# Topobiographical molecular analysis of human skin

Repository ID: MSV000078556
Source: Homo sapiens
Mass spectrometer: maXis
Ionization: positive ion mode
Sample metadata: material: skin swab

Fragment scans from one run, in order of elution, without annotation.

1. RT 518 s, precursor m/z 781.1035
108.086(406) 115.114(312) 117.090(625) 173.156(1000) 206.197(344) 233.171(453) 233.909(359) 240.181(328) 265.217(312) 291.887(344) 293.898(375) 306.151(422) 311.226(422) 315.082(312) 336.758(344) 337.099(422) 354.843(328) 365.135(406) 428.724(344) 429.274(391) 561.408(344) 718.515(359)

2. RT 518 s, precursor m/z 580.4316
115.112(124) 117.091(103) 173.154(204) 175.129(65) 231.195(104) 243.178(80) 269.720(91) 272.197(95) 299.239(110) 311.222(70) 330.239(83) 347.280(66) 568.936(282) 569.439(252) 569.935(157) 570.439(84) 571.413(193) 571.912(182) 577.450(735) 577.950(651) 578.450(437) 580.427(1000)

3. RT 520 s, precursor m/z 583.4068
115.112(107) 117.091(42) 173.153(64) 185.134(50) 214.152(71) 231.199(36) 243.175(84) 272.197(44) 301.220(47) 330.234(59) 371.241(40) 447.291(38) 571.414(96) 571.911(99) 572.413(102) 579.925(641) 580.426(1000) 580.725(37) 580.770(62) 580.928(589) 581.433(251) 583.406(294)

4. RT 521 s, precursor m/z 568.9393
115.111(429) 117.091(160) 173.154(760) 174.155(162) 175.131(171) 214.158(192) 231.196(349) 232.195(84) 233.174(259) 243.172(156) 269.718(271) 270.220(232) 272.196(171) 291.217(107) 298.741(211) 301.720(109) 327.760(175) 328.260(97) 347.277(120) 357.276(93) 359.261(105) 568.934(1000)

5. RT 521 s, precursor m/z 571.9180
115.111(450) 117.090(195) 173.154(1000) 175.135(227) 214.154(263) 231.195(331) 232.198(151) 233.172(319) 243.175(383) 244.181(163) 249.209(299) 251.184(151) 269.720(311) 272.198(187) 289.237(155) 298.733(498) 301.219(187) 330.241(167) 568.939(454) 569.436(661) 569.935(430) 571.923(219)

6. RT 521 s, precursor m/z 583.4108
115.114(72) 173.155(93) 185.134(39) 214.158(145) 231.194(50) 232.201(37) 243.174(113) 272.199(50) 301.213(52) 302.219(42) 330.241(45) 359.762(51) 429.291(38) 571.408(143) 571.911(159) 572.413(96) 579.924(782) 580.338(56) 580.427(1000) 580.927(450) 581.431(233) 583.403(485)

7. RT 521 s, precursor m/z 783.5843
101.094(81) 115.113(148) 157.124(78) 159.139(119) 173.154(193) 226.951(81) 231.201(78) 233.174(119) 485.339(115) 543.377(126) 667.997(85) 772.562(85) 774.223(96) 775.070(93) 780.048(85) 780.520(81) 780.596(837) 781.097(911) 781.212(104) 781.465(81) 781.594(1000) 783.576(615)

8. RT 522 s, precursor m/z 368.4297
214.961(35) 302.035(34) 365.137(44) 366.140(215) 368.426(1000)

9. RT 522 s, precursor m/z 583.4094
115.114(75) 173.153(144) 214.153(117) 231.205(62) 233.185(55) 243.175(75) 272.199(94) 289.241(45) 291.227(45) 301.225(61) 311.215(42) 330.239(45) 503.367(48) 571.410(139) 571.912(206) 572.417(220) 572.917(60) 579.924(690) 580.429(1000) 580.927(395) 581.426(201) 583.406(406)

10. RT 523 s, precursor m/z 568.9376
115.112(452) 117.091(510) 159.138(159) 173.153(715) 175.131(226) 231.193(494) 233.175(402) 241.200(230) 243.175(155) 269.719(364) 270.216(297) 272.194(314) 289.240(314) 298.736(343) 299.238(268) 301.217(163) 327.761(322) 328.258(176) 347.281(222) 405.319(192) 423.340(163) 568.931(1000)

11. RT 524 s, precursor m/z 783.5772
115.110(59) 117.092(46) 173.155(274) 174.160(72) 175.133(97) 231.194(63) 233.174(68) 254.145(43) 289.240(57) 365.141(52) 385.288(45) 386.300(45) 429.272(45) 545.367(52) 772.077(109) 780.420(50) 780.595(1000) 780.745(46) 781.095(984) 781.389(45) 781.598(728) 783.570(853)

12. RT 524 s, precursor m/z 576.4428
115.077(115) 115.112(175) 117.090(112) 173.152(572) 175.133(115) 214.156(109) 231.197(247) 233.178(129) 270.727(115) 274.169(112) 289.238(86) 298.743(126) 299.246(161) 327.768(147) 356.780(103) 443.844(83) 568.933(1000) 569.434(609) 569.934(250) 571.412(210) 571.912(273) 576.436(437)

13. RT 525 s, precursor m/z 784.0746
115.112(105) 117.090(184) 118.094(51) 173.153(171) 185.135(44) 231.195(111) 243.173(49) 365.137(89) 427.297(67) 487.331(64) 505.359(42) 601.510(42) 772.071(82) 772.586(53) 780.597(625) 781.096(1000) 781.599(642) 781.999(47) 782.101(300) 782.347(45) 782.457(47) 784.075(224)

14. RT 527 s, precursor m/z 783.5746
108.082(63) 115.111(185) 117.091(187) 173.153(206) 175.132(91) 231.153(61) 231.196(75) 233.174(63) 365.205(61) 561.382(89) 677.475(82) 716.773(61) 772.592(80) 772.962(59) 774.566(63) 780.595(1000) 780.673(82) 781.094(808) 781.219(63) 781.592(597) 782.007(82) 783.576(754)

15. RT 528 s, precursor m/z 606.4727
117.093(68) 173.153(48) 175.133(52) 231.198(61) 269.718(55) 298.740(48) 356.782(41) 357.285(46) 385.807(40) 394.802(41) 429.276(45) 477.363(40) 597.949(174) 598.451(246) 598.951(207) 599.447(78) 600.425(75) 600.955(63) 601.426(84) 604.414(45) 604.811(51) 606.467(1000)

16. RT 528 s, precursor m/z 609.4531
115.070(71) 117.093(164) 145.049(74) 173.151(210) 174.160(124) 233.177(139) 261.214(71) 289.239(102) 298.743(142) 299.242(74) 327.767(74) 357.778(68) 378.996(77) 441.856(71) 597.952(176) 598.458(411) 598.956(154) 606.466(627) 606.553(71) 606.968(1000) 607.472(491) 609.446(417)

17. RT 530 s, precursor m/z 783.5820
115.115(83) 117.092(72) 123.123(48) 148.111(48) 173.153(209) 175.130(93) 231.195(178) 233.175(87) 275.217(48) 298.727(58) 337.096(48) 365.135(202) 446.280(56) 702.173(48) 772.066(101) 775.051(79) 780.593(847) 781.093(1000) 781.196(87) 781.496(68) 781.596(395) 783.570(672)

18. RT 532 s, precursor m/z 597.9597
115.112(243) 117.091(219) 157.124(86) 173.152(603) 175.132(120) 212.175(99) 214.155(108) 231.195(215) 233.175(158) 241.199(116) 243.174(93) 269.721(182) 270.222(114) 272.196(270) 289.238(114) 298.740(264) 299.240(99) 301.221(137) 328.267(95) 386.292(87) 405.325(129) 597.954(1000)

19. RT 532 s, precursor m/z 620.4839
173.156(231) 289.170(81) 337.112(114) 386.300(88) 459.345(81) 533.835(88) 561.649(77) 586.124(77) 586.966(84) 605.056(77) 609.428(110) 611.978(231) 616.929(190) 617.121(110) 617.434(212) 617.558(106) 617.820(84) 617.933(172) 618.395(114) 618.564(77) 618.925(77) 620.483(1000)

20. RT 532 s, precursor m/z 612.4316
115.109(41) 173.154(146) 174.154(79) 214.154(85) 231.195(67) 243.176(82) 272.195(111) 272.699(42) 289.233(30) 359.259(35) 369.259(59) 387.264(35) 427.301(37) 600.435(120) 600.932(148) 601.437(129) 602.434(35) 608.947(875) 609.449(1000) 609.950(783) 610.448(251) 612.427(347)

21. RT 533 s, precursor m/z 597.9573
115.112(288) 117.091(141) 173.155(706) 174.158(201) 175.136(115) 185.137(117) 231.195(317) 233.173(313) 241.200(107) 243.176(166) 269.718(242) 272.197(135) 272.698(129) 289.239(132) 298.741(219) 299.239(106) 299.739(106) 301.218(120) 327.762(147) 356.781(100) 386.302(95) 597.956(1000)

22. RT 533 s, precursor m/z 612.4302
115.111(59) 116.112(34) 117.093(33) 173.153(84) 174.154(32) 185.135(47) 214.155(32) 215.159(31) 231.195(42) 243.175(39) 272.193(75) 301.218(45) 330.240(60) 429.275(45) 600.434(176) 600.935(188) 601.438(83) 608.946(785) 609.448(1000) 609.950(643) 610.450(233) 612.429(276)

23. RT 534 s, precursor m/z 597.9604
115.113(422) 117.093(90) 173.155(561) 174.156(235) 214.155(124) 231.193(328) 233.174(273) 241.199(132) 243.178(211) 250.201(115) 269.720(245) 270.217(198) 270.722(87) 272.197(109) 289.239(128) 298.739(284) 299.242(181) 301.216(149) 330.245(107) 356.790(126) 425.303(96) 597.955(1000)

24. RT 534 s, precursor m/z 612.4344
115.111(90) 173.152(137) 185.134(49) 214.157(53) 233.173(37) 243.175(44) 272.198(51) 301.215(39) 301.717(40) 371.242(39) 387.267(34) 427.303(32) 600.431(109) 600.937(101) 601.437(53) 601.941(35) 608.945(650) 609.450(1000) 609.949(561) 610.450(175) 610.905(31) 612.427(314)

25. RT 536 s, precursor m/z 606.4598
115.112(489) 117.091(169) 173.153(1000) 174.156(117) 175.134(82) 185.134(110) 214.155(396) 231.194(387) 233.174(265) 243.177(180) 269.720(276) 272.196(159) 289.239(281) 298.739(87) 299.241(115) 301.718(77) 327.761(96) 347.275(99) 365.287(80) 406.322(80) 600.430(82) 600.938(110)

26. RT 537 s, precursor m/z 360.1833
105.032(217) 106.037(97) 107.968(145) 135.049(58) 149.025(53) 149.066(58) 163.075(1000) 164.079(92) 165.079(44) 168.862(44) 190.909(51) 192.018(60) 192.942(101) 301.918(46)

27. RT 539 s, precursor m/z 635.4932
117.092(101) 159.134(64) 173.155(165) 174.151(67) 243.830(70) 259.908(67) 278.731(67) 284.268(88) 365.131(94) 418.303(70) 420.828(73) 464.926(64) 503.345(70) 509.878(64) 522.299(85) 626.974(131) 627.475(85) 627.983(128) 628.475(88) 632.832(70) 633.782(73) 635.488(1000)

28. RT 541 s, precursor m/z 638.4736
159.141(72) 173.153(344) 175.133(135) 203.164(70) 212.189(75) 232.200(96) 233.172(92) 270.226(72) 299.250(77) 366.152(70) 471.856(72) 626.977(217) 627.476(323) 627.983(173) 628.475(96) 629.448(154) 629.958(154) 630.453(130) 635.489(889) 635.992(935) 636.495(636) 638.468(1000)

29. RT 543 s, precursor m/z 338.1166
227.933(1000) 254.858(863) 261.223(909)

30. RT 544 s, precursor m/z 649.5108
99.082(101) 100.082(75) 101.093(75) 115.115(78) 117.086(75) 158.127(86) 173.155(183) 233.170(134) 242.928(75) 257.263(78) 268.077(86) 337.102(354) 347.184(86) 386.894(78) 641.491(104) 642.443(78) 645.956(235) 646.456(224) 646.978(82) 647.433(172) 647.949(213) 649.507(1000)

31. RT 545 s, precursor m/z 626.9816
115.111(434) 117.091(189) 173.154(562) 174.157(102) 175.132(164) 214.154(125) 231.194(266) 233.172(388) 241.200(151) 243.177(116) 269.719(259) 289.237(162) 298.739(178) 299.242(168) 327.762(214) 330.240(106) 331.227(85) 336.767(102) 356.782(87) 388.287(108) 429.282(95) 626.978(1000)

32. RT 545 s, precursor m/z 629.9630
115.113(350) 117.091(299) 157.124(163) 173.154(786) 174.156(218) 175.129(173) 231.195(521) 233.177(275) 243.174(187) 269.720(218) 272.201(187) 272.698(252) 289.239(224) 298.741(214) 301.212(316) 327.759(286) 356.784(170) 388.289(167) 626.974(704) 627.474(1000) 627.979(493) 629.956(714)

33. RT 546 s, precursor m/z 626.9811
115.110(493) 117.090(171) 173.153(477) 174.155(77) 175.130(97) 231.196(251) 232.201(94) 233.172(88) 234.179(138) 241.197(110) 269.721(163) 270.221(82) 272.196(91) 289.234(188) 298.737(316) 299.242(88) 327.760(135) 356.780(101) 359.257(118) 429.278(73) 625.461(83) 626.977(1000)

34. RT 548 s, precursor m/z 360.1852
90.979(41) 105.033(278) 106.037(46) 107.041(41) 107.967(64) 123.941(60) 129.982(41) 140.097(44) 143.071(39) 158.967(37) 163.076(1000) 164.077(152) 165.078(35) 192.941(31)

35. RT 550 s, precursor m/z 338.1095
129.984(192) 167.922(211) 200.867(221) 222.927(192) 223.919(202) 253.005(221) 292.013(183) 293.036(231) 296.323(221) 319.285(279) 338.110(1000)

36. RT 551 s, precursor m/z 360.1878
105.033(238) 106.038(49) 107.968(90) 123.937(31) 129.984(51) 158.962(42) 163.075(1000) 164.078(126) 192.939(58) 226.940(36) 263.203(45) 290.957(36) 347.321(36)

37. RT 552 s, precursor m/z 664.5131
115.112(111) 117.090(103) 123.939(79) 173.151(106) 231.198(117) 233.171(85) 291.217(100) 311.341(88) 327.763(70) 337.106(100) 338.113(70) 563.392(88) 590.922(70) 608.679(73) 655.996(106) 656.497(109) 656.987(85) 657.503(97) 659.463(70) 662.839(88) 662.975(73) 664.510(1000)

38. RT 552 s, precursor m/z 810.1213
115.112(225) 116.113(87) 157.117(87) 173.153(233) 175.130(150) 175.153(107) 185.129(91) 232.191(91) 233.171(87) 234.170(87) 243.945(87) 269.726(115) 291.239(134) 372.252(99) 402.690(99) 466.999(87) 648.456(107) 764.599(111) 801.119(138) 808.037(91) 808.615(190) 810.115(1000)

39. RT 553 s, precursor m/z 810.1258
87.042(184) 115.080(193) 115.111(386) 116.116(263) 117.092(842) 157.118(193) 173.151(1000) 206.134(219) 207.988(175) 231.195(228) 233.164(316) 307.251(184) 365.127(219) 369.282(193) 424.203(211) 445.310(184) 451.681(175) 496.382(193) 512.431(184) 603.408(211) 659.460(184) 743.840(202)

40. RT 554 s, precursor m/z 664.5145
115.111(27) 117.092(42) 173.154(79) 175.135(24) 231.195(21) 233.174(33) 247.192(28) 269.714(16) 299.742(18) 311.219(14) 337.104(26) 387.271(14) 429.275(22) 505.343(17) 655.997(100) 656.500(95) 656.998(41) 657.501(19) 658.472(23) 658.982(21) 659.491(23) 664.511(1000)

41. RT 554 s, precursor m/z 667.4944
115.112(134) 117.090(85) 173.152(141) 175.133(46) 231.196(52) 232.189(35) 233.172(48) 269.719(43) 289.241(42) 299.239(43) 328.265(35) 429.283(57) 655.999(161) 656.499(110) 656.991(103) 658.467(72) 659.466(64) 663.983(48) 664.510(929) 665.011(1000) 665.512(442) 667.490(733)

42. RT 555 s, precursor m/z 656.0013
108.084(96) 115.112(225) 117.091(179) 173.153(750) 175.133(354) 231.197(162) 234.177(137) 243.171(133) 250.202(108) 261.706(108) 269.716(142) 270.223(167) 279.219(108) 289.240(137) 343.133(100) 357.284(100) 467.304(117) 487.331(137) 541.409(104) 542.377(112) 648.781(100) 655.997(1000)

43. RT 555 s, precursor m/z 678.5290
115.112(133) 262.248(78) 290.246(94) 319.196(82) 337.105(586) 365.135(1000) 366.137(273) 451.348(90) 474.362(102) 506.329(82) 513.828(82) 656.511(94) 671.025(90) 671.501(90) 672.996(86) 673.744(86) 674.967(289) 675.485(328) 675.738(86) 675.982(145) 676.483(191) 678.531(469)

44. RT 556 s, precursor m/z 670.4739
115.113(40) 173.153(77) 214.154(28) 231.195(45) 243.182(28) 272.191(32) 272.695(39) 301.216(27) 445.310(26) 447.325(23) 603.410(26) 658.469(44) 658.972(44) 659.481(46) 659.987(23) 666.988(849) 667.488(1000) 667.768(24) 667.988(379) 668.370(25) 668.493(208) 670.470(148)

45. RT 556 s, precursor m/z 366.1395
151.095(72) 198.992(69) 209.093(69) 225.058(76) 243.097(76) 296.868(65) 366.137(1000)

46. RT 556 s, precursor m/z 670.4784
115.112(53) 117.093(25) 173.154(74) 185.134(38) 214.157(33) 231.194(32) 233.176(26) 243.174(32) 272.194(39) 369.256(32) 429.282(29) 621.416(30) 658.470(63) 658.982(59) 659.479(40) 666.520(28) 666.990(938) 667.490(1000) 667.570(41) 667.990(630) 668.491(176) 670.470(291)

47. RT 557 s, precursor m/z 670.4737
115.111(54) 117.090(22) 173.153(77) 231.197(40) 272.193(33) 387.271(23) 429.279(31) 658.472(88) 658.974(43) 659.473(24) 659.975(35) 666.988(840) 667.490(1000) 667.990(739) 668.488(203) 670.468(279)

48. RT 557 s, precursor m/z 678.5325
115.077(107) 115.117(83) 117.095(87) 173.152(130) 190.917(90) 337.104(163) 365.135(793) 389.256(127) 406.310(100) 448.291(100) 638.903(100) 656.491(90) 666.483(87) 670.020(87) 670.503(140) 672.826(87) 672.940(90) 674.978(267) 675.491(270) 675.980(147) 676.466(133) 678.528(1000)

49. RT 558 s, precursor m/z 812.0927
115.112(94) 117.089(94) 118.104(39) 173.153(185) 176.144(39) 184.886(42) 227.189(41) 231.201(57) 233.176(73) 365.132(49) 387.280(55) 713.472(44) 801.092(65) 801.596(41) 803.570(45) 808.257(58) 809.192(55) 809.613(1000) 809.787(71) 809.971(41) 810.117(899) 812.093(812)

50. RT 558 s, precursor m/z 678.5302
115.113(187) 173.152(152) 195.141(101) 233.171(86) 240.961(113) 266.244(89) 337.106(615) 365.135(872) 366.141(280) 445.261(101) 522.317(89) 551.334(125) 661.447(89) 670.510(125) 671.837(89) 674.982(175) 675.243(93) 675.478(475) 675.975(319) 676.478(195) 676.750(148) 678.526(1000)

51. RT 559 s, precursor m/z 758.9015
108.089(146) 115.111(133) 117.089(218) 173.155(273) 174.160(358) 175.133(249) 233.177(176) 290.209(133) 327.760(158) 331.742(176) 337.115(218) 365.278(146) 415.328(139) 553.368(139) 679.473(170) 709.516(182) 718.995(151) 731.094(151) 753.565(267) 754.540(146) 756.368(139) 758.909(1000)

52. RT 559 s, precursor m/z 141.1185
100.114(256) 112.088(1000) 113.093(628)

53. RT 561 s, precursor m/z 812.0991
101.095(41) 115.112(163) 117.090(152) 157.120(57) 173.153(130) 207.990(35) 231.195(111) 232.200(50) 233.172(47) 298.734(35) 311.214(48) 327.760(35) 365.285(35) 369.265(50) 626.610(39) 719.495(44) 801.609(45) 809.273(36) 809.615(687) 810.115(1000) 810.417(38) 812.090(679)

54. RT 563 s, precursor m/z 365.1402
107.965(19) 129.987(15) 141.107(15) 232.976(15) 243.097(36) 365.136(1000)

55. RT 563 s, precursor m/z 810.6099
105.029(211) 115.112(439) 117.093(285) 173.154(1000) 174.157(431) 215.168(309) 231.196(472) 233.174(415) 241.197(236) 272.192(407) 289.238(260) 298.739(350) 301.220(285) 327.760(228) 330.740(220) 356.774(317) 360.253(268) 405.316(431) 406.326(244) 415.839(211) 804.083(260) 810.610(976)

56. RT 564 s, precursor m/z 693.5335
115.111(214) 135.005(93) 141.114(90) 173.155(109) 193.943(78) 252.879(78) 284.255(78) 299.247(86) 305.247(78) 307.743(90) 311.296(78) 351.965(109) 354.843(86) 365.147(136) 367.367(109) 396.796(105) 429.297(82) 527.853(97) 685.006(136) 687.996(82) 691.493(82) 693.536(1000)

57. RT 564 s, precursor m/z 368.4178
141.111(91) 158.964(84) 284.814(69) 286.102(69) 366.141(434) 366.191(69) 368.423(1000)

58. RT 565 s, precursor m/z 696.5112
101.095(60) 115.112(117) 157.122(62) 173.154(110) 175.134(97) 231.194(70) 233.176(68) 290.242(60) 298.737(68) 301.214(73) 346.330(57) 414.825(68) 685.028(78) 685.520(78) 685.947(68) 686.029(122) 687.990(95) 688.490(97) 693.531(975) 694.031(1000) 694.533(490) 696.511(625)

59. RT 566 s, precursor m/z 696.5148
115.110(37) 117.091(60) 118.095(41) 159.138(34) 173.155(100) 175.134(69) 231.198(68) 232.190(29) 243.176(39) 269.719(35) 272.192(44) 365.126(36) 685.016(97) 685.511(78) 686.023(68) 687.989(44) 688.507(33) 693.531(861) 693.903(30) 694.032(1000) 694.530(397) 696.509(807)

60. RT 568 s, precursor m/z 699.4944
115.075(30) 115.113(82) 117.090(31) 173.153(54) 174.157(36) 215.165(30) 231.197(43) 272.193(42) 282.271(35) 291.213(33) 301.213(30) 302.226(33) 313.236(30) 688.000(56) 695.179(38) 695.534(31) 696.008(1000) 696.512(973) 696.870(33) 697.014(541) 697.511(288) 699.490(342)

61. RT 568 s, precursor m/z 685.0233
115.110(201) 117.090(154) 173.154(402) 175.133(205) 203.162(108) 214.153(178) 231.193(409) 233.177(139) 241.200(100) 243.170(220) 269.721(166) 270.232(108) 291.217(124) 298.744(158) 330.240(239) 337.098(112) 405.324(131) 415.326(131) 424.327(104) 672.512(127) 682.169(112) 685.017(1000)

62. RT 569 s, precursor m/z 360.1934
105.033(211) 107.965(76) 162.916(54) 163.076(1000) 164.077(51) 165.080(73) 192.945(111) 226.941(51)

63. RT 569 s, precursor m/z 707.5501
115.113(84) 117.092(137) 229.915(77) 233.177(116) 244.927(88) 285.856(74) 290.225(88) 337.923(77) 365.134(1000) 366.138(316) 454.762(77) 463.303(84) 575.806(88) 607.385(91) 679.863(88) 687.802(77) 700.944(81) 704.003(189) 704.496(200) 704.997(274) 705.500(168) 707.543(982)
